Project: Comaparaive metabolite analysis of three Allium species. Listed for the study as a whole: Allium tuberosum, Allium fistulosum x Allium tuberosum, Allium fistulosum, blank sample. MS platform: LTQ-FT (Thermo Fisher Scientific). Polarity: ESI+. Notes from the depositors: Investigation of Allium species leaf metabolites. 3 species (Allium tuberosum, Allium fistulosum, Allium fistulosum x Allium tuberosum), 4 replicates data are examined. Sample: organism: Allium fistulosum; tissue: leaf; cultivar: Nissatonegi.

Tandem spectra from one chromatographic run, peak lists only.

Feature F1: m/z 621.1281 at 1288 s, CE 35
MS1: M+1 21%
M/Z RelativeIntensity
323.179 2
341.176 2
423.040 3
440.249 4
441.080 3
458.196 5
526.017 8
527.066 14
538.234 6
539.051 22
556.127 42
557.035 100
558.623 3
571.999 3
572.803 5
574.050 11
575.042 17
602.106 31
602.904 75

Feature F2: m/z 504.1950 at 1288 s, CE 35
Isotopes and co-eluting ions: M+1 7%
M/Z RelativeIntensity
147.161 3
161.162 11
162.111 6
175.146 4
175.985 4
179.145 4
187.188 3
187.994 2
279.254 3
280.227 6
291.035 4
292.171 10
296.221 2
311.107 11
312.136 33
323.187 36
324.232 100
326.250 2
341.154 7
342.169 17
457.947 5
476.305 2
486.147 13
487.459 2
489.192 8

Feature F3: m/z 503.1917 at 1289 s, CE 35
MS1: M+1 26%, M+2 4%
M/Z RelativeIntensity
161.051 11
175.196 7
179.129 3
187.158 5
217.088 5
279.057 3
291.099 12
311.125 46
323.195 100
340.391 2
341.062 19
485.072 7

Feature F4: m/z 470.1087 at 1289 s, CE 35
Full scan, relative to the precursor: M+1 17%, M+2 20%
M/Z RelativeIntensity
219.150 8
251.137 4
340.977 5
348.076 100
380.019 16

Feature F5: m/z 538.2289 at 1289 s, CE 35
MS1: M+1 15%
M/Z RelativeIntensity
161.122 3
193.195 4
279.116 4
311.187 38
323.168 28
329.065 6
341.171 32
358.917 23
472.929 2
502.251 21
502.997 100

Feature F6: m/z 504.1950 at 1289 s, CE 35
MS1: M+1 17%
M/Z RelativeIntensity
161.181 4
162.149 4
175.100 9
176.194 6
179.161 5
217.058 4
280.148 6
292.248 14
311.146 17
312.252 36
323.147 23
324.140 100
341.246 7
342.229 13
355.231 2
357.182 2
413.957 2
441.360 2
476.229 2
485.955 16
489.150 9

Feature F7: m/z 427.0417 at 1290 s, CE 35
M/Z RelativeIntensity
217.046 3
278.084 20
279.032 3
281.087 5
283.732 3
305.287 3
340.050 6
345.738 6
353.924 3
354.937 4
359.160 3
363.149 2
365.026 3
366.111 7
367.258 3
369.424 3
380.176 25
382.117 4
386.013 4
395.044 12
396.103 5
398.952 3
408.721 16
410.353 17
411.024 100
412.131 30
417.469 4
424.036 3

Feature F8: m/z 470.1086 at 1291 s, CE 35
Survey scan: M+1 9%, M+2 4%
M/Z RelativeIntensity
219.069 9
251.084 6
340.960 7
348.078 100
380.108 20
451.951 2

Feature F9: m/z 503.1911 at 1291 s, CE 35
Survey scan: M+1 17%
M/Z RelativeIntensity
161.156 12
175.161 9
179.152 4
187.077 5
217.179 5
279.255 4
291.135 13
295.242 2
311.126 52
323.116 100
341.076 26
485.091 6
486.893 2

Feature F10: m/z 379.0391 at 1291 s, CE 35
M/Z RelativeIntensity
310.010 35
310.968 100

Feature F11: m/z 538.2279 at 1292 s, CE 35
M/Z RelativeIntensity
161.104 4
193.062 4
279.131 3
311.160 29
323.152 23
329.078 3
340.950 39
358.771 18
502.810 100
520.098 11

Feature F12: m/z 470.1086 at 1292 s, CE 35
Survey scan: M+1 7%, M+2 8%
M/Z RelativeIntensity
219.151 9
251.020 6
340.938 8
348.204 100
380.060 28
452.154 3

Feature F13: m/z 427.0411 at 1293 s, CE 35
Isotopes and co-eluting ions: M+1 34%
M/Z RelativeIntensity
278.098 20
279.194 2
308.104 2
321.830 2
340.061 5
345.879 2
351.038 5
366.145 4
380.106 6
381.130 4
381.972 3
383.071 7
395.084 4
409.133 7
410.888 100
411.902 14
417.416 12
418.145 5

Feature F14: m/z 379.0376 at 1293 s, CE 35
M/Z RelativeIntensity
310.004 34
310.960 100

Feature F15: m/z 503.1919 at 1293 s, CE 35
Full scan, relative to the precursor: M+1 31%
M/Z RelativeIntensity
161.115 13
175.047 12
187.139 4
199.034 3
217.123 6
278.975 6
281.097 4
291.228 16
311.238 38
323.218 100
341.173 21
429.254 2
437.076 3
471.044 2
473.260 2
475.451 4
482.777 3
485.063 16
486.923 10
488.065 4
494.471 2

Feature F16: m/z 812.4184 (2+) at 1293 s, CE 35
M/Z RelativeIntensity
666.321 6
667.073 13
680.661 50
681.501 16
723.296 12
724.073 5
728.301 5
736.698 29
737.536 100
738.510 9
789.043 21
789.925 3
794.218 11
795.016 4
802.737 8
995.493 3
996.536 3
1065.502 2
1066.553 5
1067.526 6
1164.552 4
1165.563 11
1166.555 14
1167.586 6
1221.742 2
1222.719 4
1223.669 5
1224.654 2

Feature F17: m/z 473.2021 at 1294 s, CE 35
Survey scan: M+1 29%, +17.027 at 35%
M/Z RelativeIntensity
149.165 8
163.205 2
189.169 10
207.108 100
224.984 7
231.060 7
248.965 18
307.337 2
339.126 3
341.023 4
343.199 2
348.159 6
349.188 32
350.084 2
351.193 13
376.223 3
381.182 3
382.997 8
410.396 5
418.894 3
427.094 3
436.394 5
437.116 15
453.999 14
454.978 58
457.954 7
458.905 3
463.547 5

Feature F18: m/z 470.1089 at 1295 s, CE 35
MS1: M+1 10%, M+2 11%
M/Z RelativeIntensity
219.138 11
251.093 7
340.860 11
348.112 100
380.054 35
452.036 5

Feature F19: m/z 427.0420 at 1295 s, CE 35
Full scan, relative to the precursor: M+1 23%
M/Z RelativeIntensity
251.760 2
278.144 23
293.728 3
305.133 2
345.126 4
345.803 2
351.085 6
352.102 2
380.186 5
380.993 3
382.049 5
382.896 4
385.299 4
394.938 13
396.206 4
397.030 3
398.835 3
408.126 2
409.043 9
410.077 8
411.014 100
412.121 14
417.362 9

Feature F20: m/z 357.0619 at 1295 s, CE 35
M/Z RelativeIntensity
325.086 11
339.071 100
340.949 15

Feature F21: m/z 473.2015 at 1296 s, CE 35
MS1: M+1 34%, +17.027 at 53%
M/Z RelativeIntensity
149.121 11
161.132 4
165.172 4
189.152 11
207.146 100
224.978 7
231.125 4
248.980 18
348.016 6
349.110 12
351.060 6
360.269 3
380.968 2
382.371 3
383.298 4
385.016 2
393.214 2
419.101 3
427.158 3
436.085 5
436.961 16
454.279 22
454.989 57

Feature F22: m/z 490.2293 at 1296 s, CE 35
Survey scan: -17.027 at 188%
M/Z RelativeIntensity
294.293 6
309.293 6
310.145 8
326.985 9
328.260 27
358.215 5
369.185 13
388.162 4
400.209 9
407.650 6
415.218 5
417.258 6
426.072 11
440.084 5
443.455 7
444.100 23
446.360 6
448.982 4
454.980 16
458.413 6
459.860 5
462.318 5
465.986 6
471.915 50
472.936 100
474.415 11
475.232 18
477.226 5

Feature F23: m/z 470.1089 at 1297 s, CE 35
M/Z RelativeIntensity
219.151 9
251.019 11
340.839 12
348.140 100
380.156 38
452.116 7

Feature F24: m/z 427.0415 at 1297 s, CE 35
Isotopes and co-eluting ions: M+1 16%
M/Z RelativeIntensity
278.135 12
305.286 2
339.096 2
351.155 3
366.147 3
367.141 2
380.171 4
381.239 3
382.404 3
383.020 3
394.860 11
396.072 5
409.293 7
410.952 100
411.972 12

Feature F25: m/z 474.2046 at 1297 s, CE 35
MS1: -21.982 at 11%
M/Z RelativeIntensity
190.118 16
207.151 64
208.226 61
231.209 7
248.952 9
307.801 11
312.053 11
340.104 10
348.123 37
349.378 8
350.109 44
352.035 11
368.223 8
368.859 13
382.134 21
384.100 13
385.914 7
405.346 11
428.316 15
432.013 10
432.957 17
437.904 29
454.110 8
455.400 49
456.060 100
457.980 16
458.920 16
465.458 27

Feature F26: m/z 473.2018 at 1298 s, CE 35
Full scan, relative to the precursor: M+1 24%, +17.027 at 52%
M/Z RelativeIntensity
149.191 10
189.166 10
207.265 100
220.153 3
225.158 3
230.995 9
249.058 22
261.088 2
339.139 6
341.071 3
348.420 7
349.185 12
350.046 2
351.233 3
381.144 4
382.169 3
385.089 3
411.093 2
419.253 3
427.127 3
429.301 2
431.792 2
435.452 2
436.987 17
454.910 81
456.908 5
464.216 3

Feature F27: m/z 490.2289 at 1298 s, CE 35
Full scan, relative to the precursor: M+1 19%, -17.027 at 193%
M/Z RelativeIntensity
250.031 5
276.958 4
305.730 6
309.294 7
310.253 10
326.168 6
327.189 6
328.289 28
341.319 6
369.169 18
399.067 5
404.040 6
406.380 5
427.372 7
428.918 6
437.442 12
443.988 19
449.041 9
454.267 21
455.103 6
458.896 7
460.088 10
471.912 48
472.793 100
474.233 17
474.959 10
478.938 7
481.693 6

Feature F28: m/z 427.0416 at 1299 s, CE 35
M/Z RelativeIntensity
278.065 18
305.266 3
308.076 2
340.944 3
345.660 4
352.234 3
366.038 3
367.328 2
395.109 5
396.216 6
408.048 2
409.079 6
410.024 5
411.046 100
411.955 15

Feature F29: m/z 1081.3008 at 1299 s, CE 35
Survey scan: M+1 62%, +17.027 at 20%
M/Z RelativeIntensity
569.519 30
735.896 82
738.072 35
811.640 89
897.603 31
920.386 20
1019.170 48
1053.746 100

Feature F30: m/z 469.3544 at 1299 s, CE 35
M/Z RelativeIntensity
190.988 19
307.198 18
320.207 24
321.152 30
336.895 84
337.949 19
351.678 23
353.088 90
354.109 24
357.013 21
394.285 19
395.787 22
408.155 32
408.937 32
411.022 25
412.998 49
415.180 22
423.202 83
425.244 33
426.003 22
428.231 19
437.090 79
438.770 76
445.898 29
451.166 64
453.053 41
454.191 100
454.868 95

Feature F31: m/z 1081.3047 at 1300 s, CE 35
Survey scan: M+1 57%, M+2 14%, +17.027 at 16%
M/Z RelativeIntensity
424.192 24
479.037 24
857.505 100
871.294 40
1003.115 8
1010.800 13
1037.614 48
1063.566 78

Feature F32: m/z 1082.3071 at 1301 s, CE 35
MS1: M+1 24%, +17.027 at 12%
M/Z RelativeIntensity
621.279 61
655.096 28
740.087 22
835.483 19
839.808 14
859.940 17
874.133 13
880.816 49
902.098 21
919.714 9
1001.607 70
1010.479 20
1053.459 64
1064.776 100

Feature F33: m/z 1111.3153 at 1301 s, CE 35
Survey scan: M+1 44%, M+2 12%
M/Z RelativeIntensity
570.837 33
718.300 6
754.377 6
755.583 15
802.294 22
936.500 14
948.424 7
1049.019 22
1051.785 30
1052.562 100
1064.827 11
1066.551 29
1091.952 9
1092.792 16

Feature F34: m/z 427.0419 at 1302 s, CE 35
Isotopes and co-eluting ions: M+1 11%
M/Z RelativeIntensity
219.216 2
278.059 20
279.034 3
321.909 3
331.105 2
340.991 3
352.170 3
354.036 4
380.381 3
381.046 3
382.859 4
385.211 4
394.945 7
398.745 2
403.440 2
408.350 3
409.087 10
410.963 100
412.002 18
414.938 2

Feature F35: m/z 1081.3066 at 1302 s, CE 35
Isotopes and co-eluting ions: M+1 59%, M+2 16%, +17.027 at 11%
M/Z RelativeIntensity
731.231 10
883.609 14
915.414 13
918.254 100
958.780 16
966.315 21
972.802 42
985.314 74
994.766 42
996.169 24
1034.112 24

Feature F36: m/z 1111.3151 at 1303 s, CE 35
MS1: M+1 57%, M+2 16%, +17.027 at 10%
M/Z RelativeIntensity
482.423 15
570.622 100
747.175 9
850.482 29
935.648 8
948.074 18
948.708 16
982.559 17
1020.477 54
1024.698 8
1052.930 98
1053.767 59
1092.703 33

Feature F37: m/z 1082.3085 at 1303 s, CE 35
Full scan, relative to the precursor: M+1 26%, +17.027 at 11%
M/Z RelativeIntensity
311.194 52
383.010 23
441.224 85
670.426 32
740.351 30
741.314 70
774.250 48
837.433 49
868.343 41
879.556 90
888.462 38
985.105 41
993.712 71
1009.989 13
1053.713 48
1054.761 37
1055.497 100
1064.320 90

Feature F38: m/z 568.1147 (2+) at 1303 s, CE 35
M/Z RelativeIntensity
287.032 100
288.062 5
309.132 5
370.985 6
396.870 3
405.413 6
406.056 3
486.436 13
487.175 11
502.079 6
503.030 11
521.620 3
525.187 4
664.065 7
665.009 14
682.138 10
683.046 24
684.212 7
684.999 16
687.077 7
809.185 4
809.892 6
811.034 13
846.889 3
848.335 9
848.980 23
972.121 10
973.036 35

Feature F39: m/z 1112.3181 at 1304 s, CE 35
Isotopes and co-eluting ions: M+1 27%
M/Z RelativeIntensity
571.399 22
620.466 7
843.632 16
935.526 8
983.618 11
996.157 35
1025.452 100
1053.707 61
1066.211 23
1069.204 19
1079.363 17
1093.427 6

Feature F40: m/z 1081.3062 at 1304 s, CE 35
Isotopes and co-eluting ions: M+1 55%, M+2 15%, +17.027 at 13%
M/Z RelativeIntensity
522.904 23
529.247 26
759.013 35
880.052 11
882.707 20
897.484 39
901.373 23
918.295 33
919.287 23
920.300 36
971.416 100
1031.484 12
1049.946 85
1051.384 21
1053.752 40

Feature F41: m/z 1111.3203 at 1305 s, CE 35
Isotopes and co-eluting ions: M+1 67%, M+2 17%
M/Z RelativeIntensity
567.385 9
585.125 22
651.609 5
786.326 10
828.833 25
931.560 11
948.610 9
1048.492 48
1052.515 100
1053.746 8
1102.064 11

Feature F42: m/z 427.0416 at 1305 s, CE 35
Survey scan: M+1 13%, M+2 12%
M/Z RelativeIntensity
278.178 22
279.071 4
295.185 3
346.262 2
351.111 2
379.985 2
394.893 4
396.061 2
399.330 3
408.299 7
409.232 4
410.898 100
412.052 13

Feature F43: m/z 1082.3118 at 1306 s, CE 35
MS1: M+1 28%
M/Z RelativeIntensity
567.879 19
577.299 66
654.456 67
670.442 41
797.214 35
801.577 37
842.532 14
864.549 18
898.774 40
934.855 100
935.942 26
936.660 25
964.308 76
1011.095 59
1036.711 15
1052.587 59
1053.432 61
1064.391 48

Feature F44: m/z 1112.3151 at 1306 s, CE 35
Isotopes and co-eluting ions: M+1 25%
M/Z RelativeIntensity
436.462 15
480.132 15
611.147 49
631.097 23
914.285 51
1048.495 85
1053.562 17
1086.836 100
1094.100 54

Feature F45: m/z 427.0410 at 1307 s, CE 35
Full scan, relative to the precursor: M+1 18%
M/Z RelativeIntensity
278.116 12
279.228 4
294.868 3
353.009 2
365.928 3
380.127 6
381.047 2
383.172 3
395.000 11
396.231 3
398.896 3
407.744 2
409.214 5
410.904 100
412.017 14

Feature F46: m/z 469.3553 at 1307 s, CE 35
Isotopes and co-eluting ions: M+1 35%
M/Z RelativeIntensity
203.086 14
264.846 19
307.924 19
320.316 28
321.179 51
322.126 19
336.273 25
338.291 20
352.360 23
353.144 17
354.055 19
354.990 16
363.216 37
408.025 20
408.994 49
423.115 60
424.096 18
425.197 86
426.812 22
436.198 18
437.032 100
438.998 39
441.262 25
451.088 49
452.197 62
453.248 69
453.986 68
454.958 99

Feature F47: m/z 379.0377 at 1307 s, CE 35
M/Z RelativeIntensity
309.975 33
310.972 100

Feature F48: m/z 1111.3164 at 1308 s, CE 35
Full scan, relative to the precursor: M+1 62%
M/Z RelativeIntensity
725.576 4
799.623 5
829.314 11
917.045 17
936.661 3
949.664 9
962.495 24
1052.726 100
1053.521 9
1092.488 5

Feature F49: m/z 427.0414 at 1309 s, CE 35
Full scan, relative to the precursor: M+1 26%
M/Z RelativeIntensity
278.131 13
279.098 2
295.228 2
338.118 4
351.219 3
352.315 2
366.029 2
380.013 4
382.154 2
390.882 3
394.923 9
396.174 5
397.098 3
399.120 4
408.250 4
409.275 6
410.936 100
412.054 10

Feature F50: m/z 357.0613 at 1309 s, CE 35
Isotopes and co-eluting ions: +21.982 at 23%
M/Z RelativeIntensity
325.035 10
339.082 100
341.004 15

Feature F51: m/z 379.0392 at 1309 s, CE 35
M/Z RelativeIntensity
309.997 32
311.002 100
